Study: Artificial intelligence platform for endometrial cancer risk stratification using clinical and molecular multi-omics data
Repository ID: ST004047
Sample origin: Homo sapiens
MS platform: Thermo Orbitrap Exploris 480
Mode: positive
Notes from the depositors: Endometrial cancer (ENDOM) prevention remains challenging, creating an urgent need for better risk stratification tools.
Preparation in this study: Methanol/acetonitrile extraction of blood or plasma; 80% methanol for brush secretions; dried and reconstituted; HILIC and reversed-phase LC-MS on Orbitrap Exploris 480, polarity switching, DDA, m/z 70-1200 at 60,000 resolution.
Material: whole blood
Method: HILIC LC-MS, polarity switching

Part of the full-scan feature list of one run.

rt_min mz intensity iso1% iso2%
1.47 856.584 6.2e6 50 -
1.47 820.623 5.5e6 - -
1.47 453.210 3.6e6 - -
1.47 788.557 3.3e6 53 -
1.47 563.428 3.3e6 40 -
1.47 633.448 3.2e6 31 -
1.47 636.468 1.6e6 48 -
1.47 579.402 1.5e6 36 -
1.47 780.591 1.4e6 - -
1.47 631.431 1.3e6 - -
1.47 491.372 1.2e6 - -
1.47 569.314 1.1e6 - -
1.47 824.648 9.5e5 - -
1.47 842.602 8.1e5 76 -
1.47 85.287 6.4e5 - -
1.47 505.329 6.1e5 - -
1.47 841.591 6.0e5 - -
1.48 764.558 1.8e6 - -
1.48 85.175 1.2e6 - -
1.48 894.600 9.8e5 63 -
1.48 170.071 8.9e5 - -
1.48 460.312 5.5e5 - -
1.49 872.556 3.8e6 57 -
1.49 870.540 2.4e6 51 -
1.49 136.062 1.9e6 - -
1.49 437.236 1.4e6 - -
1.49 535.398 7.7e5 - -
1.49 88.051 6.9e5 - -
1.49 459.383 5.9e5 - -
1.49 798.534 5.7e5 - -
1.49 214.217 5.1e5 - -
1.50 750.542 1.9e6 48 -
1.50 92.845 1.2e6 - -
1.50 254.212 8.7e5 - -
1.50 208.118 7.5e5 - -
1.50 351.214 6.9e5 - -
1.50 454.213 6.2e5 - -
1.51 218.093 3.3e6 16 -
1.51 92.621 7.6e5 - -
1.51 752.557 7.5e5 50 -
